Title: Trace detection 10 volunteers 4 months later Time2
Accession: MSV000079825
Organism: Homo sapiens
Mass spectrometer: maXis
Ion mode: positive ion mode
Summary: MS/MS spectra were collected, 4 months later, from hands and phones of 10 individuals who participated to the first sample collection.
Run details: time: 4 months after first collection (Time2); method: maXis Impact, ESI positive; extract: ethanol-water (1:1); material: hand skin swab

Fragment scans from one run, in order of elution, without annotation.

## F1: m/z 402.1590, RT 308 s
Mass	Relative
107.088	219
111.041	480
129.055	419
160.956	369
163.005	250
178.972	194
196.980	246
201.112	302
214.989	190
239.130	557
257.143	344
275.151	509
329.152	282
345.172	571
361.138	386
379.147	999
381.144	392
397.155	411

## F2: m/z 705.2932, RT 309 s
Mass	Relative
164.107	110
209.147	94
285.134	97
361.131	93
367.150	272
381.259	626
382.264	348
383.123	210
383.203	118
384.118	134
401.124	171
403.118	144
419.120	113
505.122	141
583.298	172
602.310	128
703.416	172
705.297	999

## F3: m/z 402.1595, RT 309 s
Mass	Relative
160.955	305
163.004	174
178.965	207
201.112	286
214.988	177
239.132	382
257.141	342
258.152	172
275.153	482
293.162	259
329.165	170
345.172	408
361.132	403
370.138	218
379.147	999
380.148	368
381.141	210
397.157	364

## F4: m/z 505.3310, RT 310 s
Mass	Relative
86.095	82
89.059	105
133.086	80
145.111	92
155.094	97
205.160	73
223.152	90
265.164	75
294.116	81
343.136	78
377.284	75
464.177	75
469.313	81
489.270	100
489.367	83
503.305	141
503.340	82
505.332	999

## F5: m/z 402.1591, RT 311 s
Mass	Relative
160.956	191
163.004	342
178.967	115
196.978	219
198.975	107
201.109	107
214.984	105
239.128	536
257.140	201
275.153	498
345.168	273
361.137	176
370.136	115
379.145	999
379.249	125
380.146	180
397.154	358
400.248	100

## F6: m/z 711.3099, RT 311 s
Mass	Relative
166.974	176
177.115	67
262.749	43
271.115	42
359.693	44
367.150	999
368.153	197
369.152	96
379.135	51
397.150	53
547.322	61
555.320	47
585.279	45
707.287	57
708.284	50
709.301	66
709.351	57
711.315	363

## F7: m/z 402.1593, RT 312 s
Mass	Relative
160.957	172
178.970	277
196.980	203
214.985	170
239.133	421
257.141	287
258.141	139
275.156	230
279.172	131
345.170	201
354.304	140
361.132	443
367.213	131
379.147	999
380.156	293
381.181	133
397.159	297
398.150	256

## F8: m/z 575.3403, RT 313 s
Mass	Relative
125.094	764
227.128	621
245.137	458
277.187	333
301.165	238
311.129	390
369.231	500
387.236	862
388.236	464
398.238	282
399.242	303
415.234	865
539.319	630
540.323	250
557.331	999
558.333	247
560.338	282
573.331	413

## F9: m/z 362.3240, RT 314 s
Mass	Relative
95.087	48
97.098	48
120.100	46
121.103	45
133.093	52
136.922	44
139.038	41
160.964	40
178.962	80
183.174	126
257.223	43
275.145	54
293.164	48
316.259	50
323.182	58
327.204	44
360.176	48
362.327	999

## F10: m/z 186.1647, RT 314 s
Mass	Relative
97.061	55
101.082	125
111.039	123
114.094	79
117.955	96
125.979	86
126.961	99
128.107	200
129.103	75
137.023	103
142.123	160
142.994	94
144.103	72
145.952	112
154.119	101
156.135	88
182.149	85
186.165	999

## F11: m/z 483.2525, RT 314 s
Mass	Relative
112.086	125
160.962	197
195.104	119
239.129	438
245.134	159
257.138	117
267.123	165
295.141	119
315.163	129
345.285	123
361.134	135
362.130	117
371.324	135
377.969	129
379.145	573
398.156	145
481.268	123
483.259	999

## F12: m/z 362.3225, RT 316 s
Mass	Relative
85.101	144
95.087	163
97.102	255
102.091	137
109.060	128
120.102	281
125.093	151
160.961	227
165.162	130
183.173	831
218.197	132
232.992	128
257.135	208
267.132	135
304.264	128
318.297	128
340.142	189
362.325	999

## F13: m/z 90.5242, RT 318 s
Mass	Relative
79.016	577
79.147	160
88.022	699
88.500	283
88.521	331
88.764	326
89.000	353
90.524	999

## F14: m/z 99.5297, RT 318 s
Mass	Relative
79.030	373
82.010	357
88.021	999
91.023	428
95.006	420
97.006	420
98.009	507

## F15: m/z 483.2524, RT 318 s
Mass	Relative
99.052	49
171.103	52
239.131	90
247.210	51
259.148	65
275.153	73
292.116	55
295.148	73
361.133	88
368.947	50
379.144	190
380.146	69
397.155	93
418.759	56
481.247	69
481.271	85
481.328	53
483.258	999

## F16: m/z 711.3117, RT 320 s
Mass	Relative
166.974	91
167.093	49
177.056	114
203.108	46
226.989	47
367.153	999
367.207	53
368.151	324
369.152	109
379.141	55
387.260	50
407.140	46
527.144	50
550.659	50
709.290	61
709.388	57
709.424	84
711.313	463

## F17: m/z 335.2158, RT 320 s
Mass	Relative
130.059	309
155.070	263
171.097	247
209.093	304
233.071	190
239.092	268
275.190	242
277.162	242
288.258	232
294.249	247
301.175	139
316.150	263
317.202	247
317.273	237
332.140	129
333.206	247
335.220	999

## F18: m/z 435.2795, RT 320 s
Mass	Relative
111.085	227
121.039	355
153.123	193
157.084	261
167.112	202
233.083	202
341.137	237
342.120	190
345.175	296
350.192	290
367.156	663
368.182	177
369.149	177
380.221	177
417.269	327
432.253	180
433.257	252
435.282	999

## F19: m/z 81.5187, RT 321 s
Mass	Relative
79.018	999

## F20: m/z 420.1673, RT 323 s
Mass	Relative
125.098	504
191.143	537
239.080	546
239.132	697
256.114	588
257.142	839
275.150	655
293.161	529
306.170	546
341.286	546
355.658	504
361.136	982
362.139	705
371.206	504
379.147	999
388.685	571
397.163	655
418.279	579

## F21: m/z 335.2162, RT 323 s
Mass	Relative
157.104	187
163.112	165
169.156	165
179.114	176
208.058	178
213.048	156
239.163	162
248.109	184
266.209	189
275.211	148
279.154	143
289.208	135
292.130	159
293.131	165
305.143	162
314.168	209
327.187	137
335.218	999

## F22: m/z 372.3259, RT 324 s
Mass	Relative
268.262	999
269.265	223

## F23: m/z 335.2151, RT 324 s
Mass	Relative
96.087	613
114.054	719
135.045	586
135.116	773
155.149	506
175.109	999
195.031	586
226.018	493
248.081	786
249.101	559
254.212	786
267.148	586
283.080	626
311.141	573
319.172	626
326.164	653
327.225	719
333.156	786

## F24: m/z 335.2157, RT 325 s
Mass	Relative
125.094	91
135.084	109
172.124	116
175.106	86
183.099	91
183.972	120
217.134	95
219.077	104
221.153	107
226.132	106
235.126	93
237.099	86
252.198	86
273.175	91
306.127	87
315.167	109
316.663	120
335.216	999

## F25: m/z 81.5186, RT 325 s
Mass	Relative
79.017	999
79.189	274

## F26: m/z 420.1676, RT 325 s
Mass	Relative
97.065	508
115.038	549
124.036	549
156.090	540
162.135	573
241.093	565
249.104	573
251.128	532
257.146	712
297.144	508
375.046	589
377.200	532
379.146	999
380.163	540
397.145	532
401.262	500
409.239	500
418.263	835

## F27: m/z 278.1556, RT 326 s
Mass	Relative
81.069	183
95.083	844
96.097	215
97.101	225
109.100	204
128.017	999
129.020	285
151.147	193
154.120	257
167.035	229
181.055	186
206.096	267
217.196	190
248.122	250
254.092	257
259.107	211
259.174	193
278.155	813

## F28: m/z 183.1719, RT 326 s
Mass	Relative
105.034	384
109.100	999
113.969	253
123.076	456
126.971	239
137.111	290
141.965	246
144.003	478
160.992	507
161.971	427
162.006	348
183.172	782

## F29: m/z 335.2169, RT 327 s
Mass	Relative
125.094	842
131.080	626
141.071	602
177.090	662
215.090	782
217.085	999
223.102	890
237.032	626
251.185	722
274.188	614
277.164	674
278.214	674
287.080	602
299.682	842
304.088	614
316.236	590
317.181	602
333.207	818

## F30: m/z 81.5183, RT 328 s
Mass	Relative
79.015	999

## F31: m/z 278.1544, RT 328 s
Mass	Relative
81.067	631
86.888	605
92.076	184
93.068	434
95.085	999
109.066	736
128.013	552
130.019	526
175.151	578
179.084	841
221.162	565
225.161	670
230.974	158
231.982	131
239.105	526
254.969	723
257.259	788
261.223	526

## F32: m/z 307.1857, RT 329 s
Mass	Relative
105.038	198
107.082	162
133.098	159
135.082	182
135.121	172
189.110	182
193.035	191
195.048	221
207.140	156
231.082	140
233.138	237
257.131	214
262.069	198
278.180	143
291.219	146
300.171	214
305.167	321
307.188	999

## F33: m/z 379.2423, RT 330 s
Mass	Relative
97.098	319
149.061	361
151.115	281
159.141	286
160.954	291
197.119	286
213.077	300
229.042	281
231.182	281
237.044	305
337.104	999
337.695	300
338.101	291
338.134	300
343.166	338
377.223	464
377.741	300
379.239	708

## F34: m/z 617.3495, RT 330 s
Mass	Relative
133.098	410
162.006	367
171.099	594
282.279	508
300.132	373
300.282	394
337.105	864
338.110	373
345.186	383
411.240	545
415.222	723
429.241	486
574.401	378
581.334	594
582.339	561
599.340	999
615.356	578
617.344	637

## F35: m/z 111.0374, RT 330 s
Mass	Relative
79.017	952
88.019	328
97.008	921
100.011	999
108.019	890

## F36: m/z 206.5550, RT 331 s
Mass	Relative
105.033	999
106.038	60
106.979	77
114.094	60
125.980	63
160.988	172
163.079	83
170.117	70
175.093	75
179.002	280
186.044	79
187.128	67
195.047	530
196.117	67
197.013	224
198.006	62
198.168	57
204.053	229

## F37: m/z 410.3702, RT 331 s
Mass	Relative
95.086	117
175.143	58
177.166	75
208.164	62
232.103	64
303.305	60
334.314	101
338.342	73
339.341	77
348.327	127
350.341	72
367.157	119
367.367	124
376.320	445
377.324	99
379.150	63
393.343	148
410.374	999

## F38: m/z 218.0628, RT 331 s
Mass	Relative
105.033	815
106.035	166
160.990	423
161.992	81
179.002	313
186.040	103
191.060	63
195.047	999
195.922	68
196.048	122
196.120	118
197.009	265
198.053	65
204.054	440
205.131	65
207.058	151
215.019	117
216.065	64

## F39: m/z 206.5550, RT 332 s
Mass	Relative
84.960	187
97.098	142
105.033	628
106.036	142
114.092	158
120.111	176
125.990	176
143.994	150
160.990	192
177.042	150
179.000	500
184.185	305
187.057	142
195.047	999
196.042	187
196.061	155
197.014	224
204.056	297

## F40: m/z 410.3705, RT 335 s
Mass	Relative
89.059	141
109.103	139
111.077	133
136.971	143
141.128	143
153.128	130
187.136	137
211.190	150
283.279	133
321.317	135
338.337	208
348.342	182
358.309	182
367.147	216
376.319	246
376.686	135
377.329	344
410.372	999

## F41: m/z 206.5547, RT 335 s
Mass	Relative
105.037	999
125.983	919
137.121	446
165.961	392
167.014	401
179.002	919
179.145	508
183.034	232
184.188	598
190.127	544
195.043	731
197.013	259
204.053	571

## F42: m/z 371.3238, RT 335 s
Mass	Relative
95.052	173
115.086	207
128.121	195
149.061	195
169.845	170
253.213	418
259.177	198
268.079	186
268.264	999
269.263	353
284.150	220
292.126	176
302.195	179
328.686	179
350.188	170
359.161	241
360.682	201
369.264	220

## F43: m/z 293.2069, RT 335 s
Mass	Relative
91.053	874
95.054	624
113.089	999
170.115	846
175.106	777
179.143	666
194.113	944
195.134	791
210.087	819
211.100	611
251.166	707
252.167	694
269.087	749
271.145	749
275.191	611
277.152	832
277.175	624
278.124	874

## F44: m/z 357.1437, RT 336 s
Mass	Relative
93.072	126
95.044	110
97.100	102
112.115	106
133.107	135
142.937	117
195.112	122
259.245	113
277.139	99
284.113	113
305.237	93
314.188	167
315.183	102
339.244	119
345.667	131
355.152	999
355.195	110
357.147	757

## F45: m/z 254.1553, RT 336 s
Mass	Relative
105.032	110
107.082	95
109.062	88
109.105	82
110.008	100
128.017	486
130.025	95
149.094	75
151.142	74
152.108	95
155.107	74
197.077	75
209.057	97
209.202	102
223.107	160
232.155	75
237.188	79
254.158	999

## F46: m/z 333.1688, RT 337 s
Mass	Relative
89.078	166
105.038	166
106.036	155
149.061	453
151.108	144
181.085	149
204.050	166
229.069	144
241.125	168
245.100	160
253.213	999
254.212	268
273.148	179
291.134	232
296.300	171
317.174	155
331.148	144
331.188	312

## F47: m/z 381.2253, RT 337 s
Mass	Relative
101.096	380
105.071	386
109.101	713
140.007	373
177.106	400
181.057	506
194.157	479
241.214	999
245.193	393
305.220	466
322.148	446
338.087	393
347.271	393
370.221	446
372.219	466
379.214	426
379.244	666
381.224	806

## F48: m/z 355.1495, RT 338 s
Mass	Relative
91.051	86
99.058	47
99.079	44
119.088	40
121.101	40
142.939	143
147.134	42
170.199	46
198.182	47
247.135	44
279.243	56
313.182	90
313.283	48
314.187	72
331.192	204
333.193	62
348.165	42
355.153	999

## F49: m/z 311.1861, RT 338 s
Mass	Relative
85.099	999
85.111	368
93.091	411
95.085	717
109.101	392
113.126	374
121.097	386
127.150	362
159.116	343
161.095	355
169.199	662
183.032	343
208.127	398
223.066	454
224.124	368
253.287	368
293.206	380
309.163	386

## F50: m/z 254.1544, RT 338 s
Mass	Relative
83.085	240
123.112	207
128.017	853
129.069	306
130.007	240
147.120	302
159.111	259
169.060	269
175.151	320
195.096	198
199.066	231
201.166	245
207.175	203
210.225	316
223.106	240
242.121	254
245.075	198
254.158	999

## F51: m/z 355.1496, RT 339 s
Mass	Relative
95.050	73
107.070	69
110.010	71
136.120	81
136.923	73
142.936	164
151.113	78
158.968	70
183.026	77
187.106	70
221.097	89
223.141	70
252.186	71
263.237	71
289.144	69
313.143	69
331.199	79
355.152	999

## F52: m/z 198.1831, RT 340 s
Mass	Relative
111.008	70
137.959	24
142.122	120
143.188	31
153.086	102
155.966	93
158.003	98
166.149	10
167.042	54
179.011	80
186.984	71
196.166	95
198.184	999

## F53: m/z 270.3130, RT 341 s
Mass	Relative
85.059	39
90.051	36
91.994	19
95.086	45
109.101	30
156.001	27
158.191	62
193.199	50
200.118	42
217.822	23
241.935	22
248.116	38
254.279	38
270.315	999

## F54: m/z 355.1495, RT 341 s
Mass	Relative
105.071	120
142.934	174
145.054	158
159.033	118
163.008	112
185.023	152
191.080	114
224.129	116
233.102	116
272.136	116
275.194	143
313.181	328
324.668	114
331.195	341
331.681	120
344.684	121
353.074	147
355.154	999

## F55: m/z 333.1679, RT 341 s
Mass	Relative
85.103	287
143.054	304
149.055	304
159.000	257
191.182	261
192.113	206
203.181	219
223.072	270
235.139	287
245.072	236
253.212	999
254.121	249
254.221	501
260.114	313
294.195	223
305.143	236
313.248	219
315.245	296

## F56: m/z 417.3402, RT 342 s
Mass	Relative
85.061	48
111.110	42
119.885	47
123.116	39
125.094	41
135.114	39
163.137	40
222.992	40
233.798	52
251.181	40
283.265	40
290.129	40
357.143	55
402.307	42
415.276	44
415.290	40
415.747	44
417.342	999

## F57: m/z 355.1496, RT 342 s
Mass	Relative
101.850	155
125.131	168
128.074	188
136.920	160
142.936	214
161.134	170
185.027	155
186.051	168
193.099	153
253.188	180
261.220	158
263.236	226
287.069	160
315.082	160
331.197	351
333.190	163
353.229	313
355.151	999

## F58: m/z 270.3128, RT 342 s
Mass	Relative
90.063	86
90.945	80
111.119	78
127.071	103
143.052	84
158.184	90
176.968	83
179.052	69
183.080	93
192.094	97
211.077	110
223.206	80
227.061	95
236.153	72
241.236	80
254.292	75
259.087	70
270.314	999

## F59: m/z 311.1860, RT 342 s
Mass	Relative
99.114	376
105.069	376
123.081	344
129.056	357
141.092	396
166.061	422
167.109	370
169.132	350
169.200	370
202.107	389
237.050	350
262.136	428
265.221	409
281.860	350
293.209	999
294.218	818
295.227	649
309.224	435

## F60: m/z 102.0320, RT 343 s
Mass	Relative
79.016	999
88.021	671
91.027	284
97.026	178
99.028	160
100.029	284
